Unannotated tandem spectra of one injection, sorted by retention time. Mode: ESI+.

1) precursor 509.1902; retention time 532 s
**Vs [>70%]** 469.317 / 470.336 / 507.315
**S [30-70%]** 116.052 / 122.094 / 145.933 / 253.990 / 254.761 / 272.799 / 277.119 / 303.208 / 318.797 / 329.168 / 330.173 / 371.161 / 394.179 / 397.229 / 438.240 / 462.499 / 473.205 / 503.233 / 506.348

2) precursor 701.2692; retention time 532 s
**Vs [>70%]** 226.948 / 589.375
**S [30-70%]** 158.966 / 229.146 / 250.138 / 371.149 / 376.196 / 376.239 / 590.374
**M [10-30%]** 203.122 / 274.145 / 291.097 / 319.128 / 321.109 / 333.196 / 363.159 / 375.205 / 388.078 / 430.900 / 640.479 / 689.206 / 699.538

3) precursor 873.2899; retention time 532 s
**Vs [>70%]** 158.965 / 323.112 / 372.182 / 813.556 / 814.552 / 814.612
**S [30-70%]** 211.126 / 226.944 / 241.082 / 242.148 / 259.092 / 303.169 / 360.226 / 399.202 / 433.293 / 535.373 / 588.342 / 702.421 / 756.515 / 761.543 / 792.585 / 870.595

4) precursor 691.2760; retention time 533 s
**Vs [>70%]** 689.497
**S [30-70%]** 577.370 / 579.388 / 687.447 / 688.446 / 688.481 / 689.172
**M [10-30%]** 136.119 / 197.060 / 235.125 / 245.080 / 286.127 / 294.120 / 303.849 / 352.819 / 465.256 / 466.255 / 467.247 / 510.349 / 523.330 / 574.421 / 574.779

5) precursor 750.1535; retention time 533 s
**Vs [>70%]** 709.376
**S [30-70%]** 710.375 / 711.379
**M [10-30%]** 226.948 / 229.122 / 315.077 / 416.785 / 464.358 / 629.438 / 655.319 / 685.434 / 686.429 / 693.345 / 713.374 / 747.510 / 748.499 / 748.538
**W [<10%]** 474.301 / 510.295 / 555.386 / 644.386 / 712.435

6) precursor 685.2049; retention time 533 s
**Vs [>70%]** 149.045 / 221.082 / 225.040 / 267.000 / 341.016 / 355.064 / 496.273
**S [30-70%]** 208.046 / 210.152 / 224.865 / 243.935 / 281.051 / 283.083 / 333.951 / 359.015 / 360.032 / 371.163 / 375.898 / 530.373 / 586.774 / 621.443 / 683.529

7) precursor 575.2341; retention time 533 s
**Vs [>70%]** 463.304
**M [10-30%]** 351.178 / 464.305
**W [<10%]** 130.161 / 162.128 / 227.070 / 240.952 / 260.947 / 266.318 / 333.163 / 352.176 / 389.160 / 414.450 / 421.253 / 540.565 / 550.658 / 554.007 / 565.170 / 573.328 / 573.374 / 573.450 / 573.541

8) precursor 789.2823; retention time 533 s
**Vs [>70%]** 279.086
**S [30-70%]** 207.102 / 233.083 / 617.405 / 729.526 / 787.554
**M [10-30%]** 123.098 / 159.085 / 189.093 / 217.085 / 235.095 / 251.090 / 261.073 / 280.090 / 297.096 / 393.151 / 505.276 / 506.281 / 618.409 / 677.428 / 730.534 / 786.589

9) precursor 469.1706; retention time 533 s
**Vs [>70%]** 172.116
**S [30-70%]** 116.054
**M [10-30%]** 128.149 / 129.990 / 130.993 / 140.147 / 162.046 / 171.007 / 189.021 / 190.023 / 197.968 / 248.148 / 277.864 / 278.096 / 286.033 / 288.041 / 329.175 / 395.170 / 422.344 / 439.097 / 466.527 / 467.364

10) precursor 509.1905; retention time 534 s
**Vs [>70%]** 469.330
**S [30-70%]** 123.091 / 129.940 / 153.059 / 163.051 / 207.202 / 228.864 / 230.161 / 239.034 / 244.123 / 256.108 / 301.714 / 361.786 / 371.163 / 397.249 / 439.685 / 445.371 / 465.379 / 469.365 / 470.339 / 504.403 / 506.927

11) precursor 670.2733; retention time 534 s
**Vs [>70%]** 283.263 / 311.292 / 558.377 / 559.386
**S [30-70%]** 129.985 / 172.141 / 177.894 / 189.012 / 226.953 / 243.952 / 249.108 / 253.830 / 262.954 / 284.266 / 316.111 / 427.168 / 428.237 / 446.251 / 585.786 / 628.778 / 667.661 / 668.568

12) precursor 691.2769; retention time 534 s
**Vs [>70%]** 689.499
**S [30-70%]** 579.382 / 580.385 / 687.445 / 688.444 / 688.489 / 689.159
**M [10-30%]** 110.845 / 216.923 / 226.953 / 227.959 / 257.994 / 269.096 / 309.126 / 311.301 / 369.784 / 506.367 / 577.360 / 578.380 / 621.415 / 677.685 / 689.119

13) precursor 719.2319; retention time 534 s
**Vs [>70%]** 265.073 / 394.220 / 607.349 / 608.363
**S [30-70%]** 128.062 / 181.054 / 233.117 / 265.965 / 278.132 / 284.109 / 366.235 / 399.889 / 434.227 / 437.222 / 561.825 / 628.195 / 652.906 / 658.441 / 658.478 / 663.405 / 698.437 / 716.936

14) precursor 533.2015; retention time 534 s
**Vs [>70%]** 135.005 / 147.126 / 158.960 / 219.186 / 247.111 / 266.188 / 309.146 / 367.086 / 421.265 / 462.018 / 469.322 / 526.722 / 527.521 / 530.396 / 531.382
**S [30-70%]** 128.960 / 137.129 / 163.087 / 237.182 / 265.176 / 501.283 / 529.457

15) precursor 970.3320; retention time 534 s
**Vs [>70%]** 226.949 / 287.088 / 308.163 / 355.178 / 373.184 / 418.192 / 419.186 / 911.652
**S [30-70%]** 223.084 / 253.101 / 259.090 / 309.128 / 328.189 / 331.181 / 336.167 / 344.181 / 359.175 / 372.179 / 575.412 / 798.505 / 910.649 / 913.602

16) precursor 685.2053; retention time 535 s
**Vs [>70%]** 130.156 / 158.966 / 285.009 / 359.035
**S [30-70%]** 197.126 / 225.038 / 226.183 / 226.949 / 232.118 / 243.947 / 263.125 / 281.049 / 284.045 / 287.022 / 355.075 / 380.209 / 465.247 / 488.795 / 522.673 / 575.413 / 597.333 / 636.749

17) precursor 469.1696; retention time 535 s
**Vs [>70%]** 116.052 / 172.114
**M [10-30%]** 105.124 / 129.988 / 171.953 / 174.113 / 189.013 / 204.083 / 214.255 / 254.064 / 266.016 / 268.032 / 286.018 / 297.141 / 329.168 / 352.167 / 362.775 / 371.255 / 385.173 / 466.500 / 467.301 / 467.364

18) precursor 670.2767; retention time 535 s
**Vs [>70%]** 558.374
**S [30-70%]** 283.261 / 311.294 / 334.124 / 446.250 / 559.372
**M [10-30%]** 118.092 / 122.044 / 122.102 / 129.988 / 163.079 / 198.002 / 222.751 / 223.056 / 265.953 / 282.287 / 362.940 / 419.217 / 478.349 / 560.389 / 668.470 / 668.667

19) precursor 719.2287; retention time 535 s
**Vs [>70%]** 226.954 / 608.356
**S [30-70%]** 123.053 / 193.089 / 261.089 / 266.081 / 267.087 / 279.083 / 437.214 / 478.414 / 550.353 / 551.296 / 551.410 / 590.366 / 607.342 / 658.466 / 659.455 / 716.517
**M [10-30%]** 104.060 / 175.079 / 506.327 / 521.332

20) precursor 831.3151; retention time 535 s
**Vs [>70%]** 720.474 / 829.563
**S [30-70%]** 158.964 / 226.951 / 420.912 / 607.346 / 616.346 / 719.477 / 721.490 / 770.544 / 828.555 / 828.628
**M [10-30%]** 219.033 / 289.109 / 352.903 / 371.161 / 438.109 / 499.676 / 533.269 / 538.767 / 587.295 / 759.523

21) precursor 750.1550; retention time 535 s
**Vs [>70%]** 709.379
**S [30-70%]** 710.388 / 711.386
**M [10-30%]** 226.954 / 227.202 / 401.194 / 637.282 / 693.344 / 694.339 / 695.335 / 712.387
**W [<10%]** 120.995 / 201.120 / 216.926 / 244.920 / 253.152 / 441.298 / 487.181 / 575.449 / 653.322 / 654.328 / 747.560

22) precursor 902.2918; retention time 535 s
**Vs [>70%]** 226.950 / 349.126 / 842.569 / 845.541 / 899.611
**S [30-70%]** 160.104 / 272.157 / 276.131 / 285.104 / 303.116 / 303.175 / 314.172 / 331.104 / 332.181 / 362.932 / 367.140 / 389.173 / 670.424 / 790.476 / 841.571 / 846.528 / 900.582

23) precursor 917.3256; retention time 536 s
**Vs [>70%]** 469.329
**S [30-70%]** 287.094 / 293.170 / 333.097 / 351.113 / 745.483 / 857.607 / 914.600
**M [10-30%]** 241.091 / 259.102 / 260.928 / 265.960 / 305.101 / 323.120 / 430.924 / 442.218 / 470.332 / 575.428 / 633.366 / 683.431 / 858.628 / 915.615

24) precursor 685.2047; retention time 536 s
**Vs [>70%]** 149.043 / 207.025 / 225.038 / 243.099 / 285.010 / 465.233 / 496.277 / 577.357 / 683.416
**S [30-70%]** 174.096 / 207.135 / 236.994 / 265.009 / 297.283 / 335.244 / 341.036 / 343.023 / 427.848 / 511.302 / 564.854 / 578.382 / 681.461

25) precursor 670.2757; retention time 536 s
**Vs [>70%]** 283.261 / 446.246 / 558.375 / 559.384
**S [30-70%]** 311.290 / 334.124 / 428.228 / 560.376
**M [10-30%]** 115.111 / 122.095 / 135.002 / 158.964 / 177.113 / 184.887 / 252.963 / 265.961 / 320.865 / 427.140 / 430.652 / 447.241 / 631.822 / 666.792

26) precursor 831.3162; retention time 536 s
**Vs [>70%]** 226.949 / 719.465
**S [30-70%]** 124.094 / 264.164 / 360.173 / 372.158 / 469.332 / 476.267 / 501.231 / 533.284 / 544.291 / 607.335 / 608.353 / 630.947 / 653.232 / 664.487 / 720.467 / 768.506 / 821.411 / 828.547 / 829.549 / 829.562

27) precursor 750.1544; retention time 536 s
**Vs [>70%]** 709.380
**S [30-70%]** 711.372
**M [10-30%]** 693.345 / 695.349 / 710.377 / 712.378 / 748.519
**W [<10%]** 188.068 / 226.948 / 265.210 / 300.103 / 375.452 / 387.213 / 449.156 / 577.365 / 631.440 / 653.318 / 694.337 / 711.501 / 713.386 / 747.509 / 747.552

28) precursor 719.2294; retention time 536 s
**Vs [>70%]** 221.076 / 226.948 / 267.085 / 661.453
**S [30-70%]** 95.088 / 129.067 / 158.984 / 174.937 / 175.073 / 193.083 / 195.097 / 235.125 / 243.937 / 257.951 / 297.139 / 341.153 / 412.206 / 521.324 / 551.286 / 562.354 / 607.352 / 659.439

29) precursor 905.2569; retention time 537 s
**Vs [>70%]** 349.126 / 902.587 / 903.593
**S [30-70%]** 226.949 / 285.113 / 303.118 / 305.136 / 321.128 / 367.135 / 842.568 / 843.574 / 901.612
**M [10-30%]** 259.122 / 267.099 / 275.122 / 286.125 / 331.105 / 362.924 / 423.198 / 674.415 / 845.513 / 845.530

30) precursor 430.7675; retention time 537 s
**Vs [>70%]** 311.294
**S [30-70%]** 158.960 / 226.949 / 312.298
**M [10-30%]** 111.083 / 152.065 / 215.055 / 243.074 / 265.962 / 282.084 / 309.271 / 310.280 / 311.196 / 313.302 / 331.175 / 388.270 / 428.293 / 429.249
**W [<10%]** 159.033 / 266.134 / 310.817 / 311.923

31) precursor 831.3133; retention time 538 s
**Vs [>70%]** 607.339 / 719.461
**S [30-70%]** 158.961 / 226.940 / 257.116 / 495.218 / 656.403 / 663.402 / 720.475 / 775.494 / 828.558 / 829.494 / 829.594
**M [10-30%]** 167.036 / 173.073 / 282.153 / 308.092 / 365.178 / 503.273 / 608.354 / 701.447 / 721.473

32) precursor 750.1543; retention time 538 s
**Vs [>70%]** 709.372
**S [30-70%]** 710.382 / 711.375
**M [10-30%]** 487.178 / 693.340 / 694.341 / 695.340 / 710.124 / 712.370
**W [<10%]** 226.085 / 301.130 / 374.059 / 387.200 / 447.145 / 471.155 / 530.647 / 631.409 / 632.421 / 653.307 / 689.522 / 747.562 / 748.541

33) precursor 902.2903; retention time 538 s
**Vs [>70%]** 900.578
**S [30-70%]** 226.948 / 257.114 / 285.112 / 303.117 / 324.158 / 331.115 / 342.163 / 360.176 / 842.586 / 846.545 / 899.590
**M [10-30%]** 278.157 / 296.157 / 349.130 / 370.158 / 388.172 / 406.177 / 479.251 / 614.371 / 670.438 / 840.545

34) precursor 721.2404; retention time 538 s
**Vs [>70%]** 719.459
**S [30-70%]** 158.963 / 193.084 / 221.076 / 267.084 / 685.430
**M [10-30%]** 129.986 / 191.066 / 205.043 / 211.094 / 226.951 / 239.094 / 247.059 / 265.066 / 277.148 / 287.095 / 335.212 / 341.156 / 607.336 / 608.346 / 609.361 / 661.447

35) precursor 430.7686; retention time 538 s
**Vs [>70%]** 312.292
**S [30-70%]** 158.962 / 209.162 / 311.293
**M [10-30%]** 137.935 / 183.961 / 226.955 / 248.108 / 295.093 / 309.284 / 311.339 / 407.840
**W [<10%]** 159.154

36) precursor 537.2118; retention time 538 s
**Vs [>70%]** 535.387
**S [30-70%]** 469.316 / 535.444
**M [10-30%]** 129.987 / 135.010 / 199.090 / 213.071 / 215.089 / 242.026 / 271.150 / 282.260 / 318.785 / 346.253 / 356.190 / 367.143 / 392.244 / 423.266 / 441.226 / 491.222 / 494.536 / 534.405 / 535.255

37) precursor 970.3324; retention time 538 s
**Vs [>70%]** 289.109 / 400.177 / 626.349 / 913.664
**S [30-70%]** 116.052 / 172.110 / 226.946 / 261.108 / 280.170 / 305.096 / 312.291 / 315.075 / 326.148 / 349.118 / 351.097 / 387.130 / 400.254 / 430.890 / 802.548 / 902.590 / 910.637 / 911.646

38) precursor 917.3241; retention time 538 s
**Vs [>70%]** 293.171 / 469.326
**S [30-70%]** 213.092 / 226.944 / 259.090 / 333.097 / 351.104 / 470.324 / 914.586 / 915.591 / 915.633
**M [10-30%]** 245.091 / 269.078 / 288.085 / 297.079 / 305.097 / 382.190 / 633.363 / 635.357 / 854.585 / 854.797 / 857.597

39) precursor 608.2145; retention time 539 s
**Vs [>70%]** 317.048 / 335.067 / 565.264
**S [30-70%]** 135.085 / 219.099 / 234.207 / 281.119 / 282.284 / 289.114 / 315.063 / 319.033 / 333.062 / 334.076 / 336.064 / 363.235 / 416.748 / 530.974 / 564.266 / 566.265 / 567.283 / 605.421 / 606.417

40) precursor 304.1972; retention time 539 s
**Vs [>70%]** 212.236
**S [30-70%]** 158.099 / 260.139 / 263.123 / 273.131 / 276.159
**M [10-30%]** 213.246 / 233.112 / 286.251
**W [<10%]** 121.080

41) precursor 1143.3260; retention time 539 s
**Vs [>70%]** 219.171 / 865.514
**S [30-70%]** 149.057 / 163.025 / 200.954 / 220.175 / 221.178 / 226.953 / 249.839 / 258.914 / 362.929 / 424.208 / 441.152 / 464.894 / 553.408 / 731.402 / 734.511 / 905.563 / 921.574 / 1139.385 / 1141.730 / 1141.802

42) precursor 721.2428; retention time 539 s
**Vs [>70%]** 719.469
**S [30-70%]** 175.072 / 221.078 / 249.076 / 267.085 / 549.344 / 661.454
**M [10-30%]** 129.982 / 181.048 / 193.081 / 219.059 / 226.944 / 239.089 / 265.064 / 323.145 / 341.156 / 381.142 / 437.212 / 607.341 / 609.364 / 662.477 / 685.434

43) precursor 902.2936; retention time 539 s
**Vs [>70%]** 226.950 / 257.115 / 313.107 / 349.126 / 900.585
**S [30-70%]** 158.963 / 275.126 / 285.107 / 294.934 / 303.118 / 314.171 / 331.118 / 334.188 / 342.168 / 362.929 / 388.168 / 430.900 / 789.464 / 842.540 / 845.520 / 899.586 / 900.529

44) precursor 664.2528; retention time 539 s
**Vs [>70%]** 552.349 / 662.486
**S [30-70%]** 158.963 / 204.136 / 216.141 / 280.154 / 283.251 / 290.208 / 296.151 / 311.292 / 316.183 / 420.306 / 436.283 / 438.248 / 550.367 / 551.378 / 661.452
**M [10-30%]** 135.000 / 250.144 / 392.284 / 440.227 / 508.111

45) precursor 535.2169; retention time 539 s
**Vs [>70%]** 533.374
**S [30-70%]** 119.088 / 158.964 / 223.204 / 341.361 / 386.351 / 423.274 / 469.311 / 487.960 / 500.286 / 532.351 / 533.330
**M [10-30%]** 129.989 / 282.279 / 287.947 / 351.008 / 370.056 / 381.367 / 424.274 / 469.337 / 470.317 / 497.268

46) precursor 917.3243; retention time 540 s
**Vs [>70%]** 469.325
**S [30-70%]** 111.043 / 213.087 / 216.926 / 269.078 / 277.105 / 293.103 / 293.168 / 294.174 / 471.323 / 491.325 / 633.350 / 704.451 / 805.514 / 854.604 / 857.602 / 915.619
**M [10-30%]** 215.110 / 257.107 / 357.217 / 505.857 / 856.608

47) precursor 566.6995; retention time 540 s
**Vs [>70%]** 226.949
**S [30-70%]** 122.094 / 158.962 / 282.286 / 563.370 / 564.364 / 564.584
**M [10-30%]** 106.068 / 107.071 / 109.057 / 133.882 / 161.021 / 213.098 / 282.263 / 301.321 / 306.345 / 315.059 / 363.929 / 469.352 / 562.415 / 563.454 / 564.645

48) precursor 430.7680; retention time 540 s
**Vs [>70%]** 158.959
**S [30-70%]** 226.947 / 311.292
**M [10-30%]** 104.991 / 135.919 / 197.138 / 234.281 / 309.274 / 312.299 / 313.302 / 322.214 / 384.237 / 385.182 / 393.282 / 428.284 / 428.340
**W [<10%]** 270.725

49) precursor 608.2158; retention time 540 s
**Vs [>70%]** 335.065
**S [30-70%]** 301.021 / 317.052 / 333.063 / 334.071 / 564.273 / 565.267
**M [10-30%]** 158.964 / 219.087 / 220.111 / 265.965 / 271.070 / 300.028 / 315.054 / 316.071 / 319.039 / 336.063 / 336.086 / 523.219 / 566.273 / 594.335 / 605.422

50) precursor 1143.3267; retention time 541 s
**Vs [>70%]** 219.175 / 226.945
**S [30-70%]** 158.966 / 221.181 / 322.129 / 333.178 / 385.140 / 426.113 / 430.910 / 498.889 / 530.388 / 583.381 / 591.417 / 596.870 / 834.372 / 1086.783
**M [10-30%]** 220.176 / 406.974 / 418.921 / 537.235 / 1103.618 / 1123.690

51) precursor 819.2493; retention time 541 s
**Vs [>70%]** 323.111
**S [30-70%]** 226.949 / 231.102 / 243.935 / 259.096 / 287.094 / 305.104 / 333.172 / 707.377 / 760.510 / 816.556 / 817.565
**M [10-30%]** 237.114 / 277.107 / 278.104 / 283.116 / 324.100 / 365.116 / 535.242 / 703.450 / 759.496 / 815.550

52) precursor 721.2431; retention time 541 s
**Vs [>70%]** 719.464
**S [30-70%]** 193.085 / 221.077 / 267.084 / 685.426
**M [10-30%]** 95.952 / 109.043 / 158.960 / 214.904 / 219.067 / 223.084 / 226.951 / 231.078 / 242.920 / 285.092 / 285.124 / 335.214 / 420.283 / 547.330 / 607.333 / 608.360 / 718.490

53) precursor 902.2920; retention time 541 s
**Vs [>70%]** 226.950
**S [30-70%]** 158.962 / 194.119 / 285.114 / 324.157 / 333.173 / 344.151 / 349.126 / 362.929 / 388.170 / 670.435 / 779.544 / 845.530 / 900.580
**M [10-30%]** 239.100 / 283.162 / 291.137 / 303.123 / 360.176 / 407.199 / 430.909 / 783.546

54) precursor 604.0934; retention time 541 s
**Vs [>70%]** 315.054 / 563.270
**S [30-70%]** 299.018 / 301.021 / 317.059 / 333.069 / 334.075 / 335.061 / 564.269 / 565.265
**M [10-30%]** 149.054 / 191.139 / 226.951 / 237.105 / 271.075 / 297.115 / 315.000 / 318.051 / 505.183 / 521.223 / 523.215 / 566.270

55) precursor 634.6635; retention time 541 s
**Vs [>70%]** 226.951
**M [10-30%]** 95.089 / 107.967 / 125.130 / 144.932 / 158.962 / 158.999 / 159.965 / 227.955 / 283.172 / 311.303 / 331.183 / 343.878 / 405.774 / 461.293 / 474.349 / 476.328 / 530.378 / 598.413 / 612.295 / 631.898 / 633.064

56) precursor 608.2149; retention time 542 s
**Vs [>70%]** 335.064
**S [30-70%]** 283.267 / 299.017 / 301.021 / 315.052 / 316.061 / 317.053 / 319.034 / 333.065 / 334.073 / 522.233 / 564.261 / 565.264 / 566.277 / 605.404 / 605.436
**M [10-30%]** 182.902 / 198.968 / 362.939 / 447.812 / 547.350 / 598.821

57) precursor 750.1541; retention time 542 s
**Vs [>70%]** 709.377
**S [30-70%]** 710.381 / 711.374
**M [10-30%]** 693.339 / 694.352 / 712.382
**W [<10%]** 162.124 / 251.080 / 387.203 / 447.155 / 488.187 / 505.191 / 571.242 / 575.352 / 597.278 / 631.412 / 632.444 / 653.310 / 655.321 / 695.344 / 696.351 / 713.399

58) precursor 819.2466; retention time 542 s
**Vs [>70%]** 259.090 / 277.104 / 305.101 / 323.110
**S [30-70%]** 233.128 / 236.100 / 243.102 / 249.110 / 265.104 / 270.153 / 288.157 / 647.370 / 647.381 / 759.502 / 816.555 / 817.555
**M [10-30%]** 226.949 / 283.120 / 371.160 / 703.447 / 756.532 / 761.514

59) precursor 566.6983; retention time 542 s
**Vs [>70%]** 158.962
**S [30-70%]** 226.950 / 563.363
**M [10-30%]** 122.096 / 180.097 / 226.980 / 282.272 / 283.279 / 297.269 / 300.352 / 310.305 / 371.152 / 469.332 / 470.348 / 480.245 / 487.359 / 497.304 / 501.110 / 559.230 / 563.521 / 564.380 / 565.128

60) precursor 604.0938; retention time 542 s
**Vs [>70%]** 333.068
**S [30-70%]** 299.022 / 315.056 / 335.064 / 563.260
**M [10-30%]** 128.900 / 130.985 / 182.085 / 191.139 / 219.092 / 226.945 / 277.006 / 301.031 / 316.059 / 317.052 / 318.060 / 336.068 / 343.073 / 564.267 / 565.260 / 566.269 / 602.467

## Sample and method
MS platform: maXis
Run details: method: Bruker maXis qTOF, positive ESI, C18 reversed phase LC-MS/MS; run type: standard; material: natural product library compound MLS001158244
Project: NIH Natural Products Library
